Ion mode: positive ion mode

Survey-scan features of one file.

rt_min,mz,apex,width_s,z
17.69,518.455,2.9e1,4,-
17.69,406.330,2.7e1,4,-
17.69,339.344,1.9e1,5,-
17.70,643.577,5.3e1,5,-
17.70,526.527,4.9e1,4,-
17.70,509.467,2.8e1,7,-
17.70,493.446,2.2e1,8,-
17.70,768.703,2.2e1,7,-
17.71,567.556,5.8e1,11,-
17.71,548.501,5.7e1,5,-
17.71,656.589,4.2e1,5,-
17.71,545.469,3.9e1,5,-
17.71,675.666,3.6e1,5,-
17.71,445.307,2.9e1,4,-
17.71,726.651,2.5e1,9,-
17.72,574.531,4.8e1,5,-
17.72,523.498,3.4e1,4,-
17.72,508.470,3.3e1,6,-
17.72,585.501,2.9e1,9,-
17.72,734.725,2.8e1,5,-
17.72,505.437,2.5e1,9,-
17.72,553.529,5.2e1,6,-
17.72,629.564,5.1e1,21,-
17.72,639.637,3.8e1,4,-
17.72,533.458,3.2e1,6,-
17.72,496.479,3.0e1,5,-
17.73,686.634,4.7e1,5,-
17.74,524.505,5.6e1,11,-
17.74,560.506,5.0e1,5,-
17.74,575.527,5.0e1,5,-
17.74,548.514,4.7e1,4,-
17.74,698.641,3.8e1,6,-
17.74,571.482,3.7e1,6,-
17.74,521.464,3.4e1,3,-
17.74,747.554,2.8e1,7,-
17.74,129.990,2.8e1,5,-
17.74,544.472,2.5e1,4,-
17.74,391.284,2.1e1,4,-
17.74,721.703,1.8e1,4,-
17.74,702.501,1.8e1,4,-
17.75,551.530,4.8e1,6,-
17.75,694.500,4.0e1,5,-
17.76,559.485,3.8e1,9,-
17.76,599.521,3.5e1,4,-
17.77,563.522,5.6e1,8,-
17.77,589.532,5.4e1,9,-
17.77,661.630,5.1e1,11,-
17.77,357.262,4.0e1,4,-
17.77,546.495,3.6e1,9,-
17.77,699.621,2.5e1,5,-
17.77,468.450,2.5e1,5,-
17.77,710.497,2.2e1,3,-
17.77,587.522,4.5e1,4,-
17.77,613.541,3.6e1,3,-
17.77,597.496,2.9e1,3,-
17.77,555.559,2.6e1,4,-
17.77,542.560,2.3e1,2,-
17.78,691.676,3.0e1,4,-
17.79,507.459,2.3e1,3,-
17.82,416.800,4.3e1,3,-
17.83,137.967,5.3e1,3,-
17.83,399.813,3.2e1,3,-
17.83,160.952,2.9e1,3,-
17.83,167.985,1.7e1,4,-
17.84,358.812,5.9e1,4,-
17.84,126.966,4.3e1,6,-
17.84,124.960,3.1e1,5,-
17.85,140.955,3.7e1,5,-
17.85,108.963,2.8e1,3,-
17.86,171.992,4.1e1,4,-
17.86,446.714,3.7e1,4,-
17.86,354.835,3.4e1,4,-
17.86,130.008,2.5e1,2,-
17.87,112.960,5.5e1,3,-
17.87,163.991,2.5e1,5,-
17.87,403.802,2.3e1,2,-
17.87,102.011,1.7e1,10,-
17.88,353.836,5.6e1,4,-
17.88,212.885,3.6e1,4,-
17.88,397.737,2.5e1,4,-
17.88,325.830,1.7e1,4,-
17.88,225.889,1.3e1,4,-
17.89,370.829,4.7e1,4,-
17.89,174.955,4.6e1,2,-
17.89,286.875,4.3e1,4,-
17.89,133.928,3.5e1,4,-
17.89,495.705,8.3e0,6,-
17.90,293.857,4.1e1,3,-
17.90,214.889,2.5e1,3,-
17.90,393.786,1.9e1,4,-
17.90,371.838,1.8e1,3,-
17.91,358.818,3.7e1,5,-
17.93,153.979,2.7e1,3,-
17.93,125.960,1.9e1,5,-
17.93,187.956,1.7e1,5,-
17.94,158.001,3.9e1,4,-
17.94,140.960,3.1e1,4,-
17.94,291.869,2.2e1,4,-
17.94,421.793,1.8e1,4,-
17.94,208.415,8.9e0,3,-
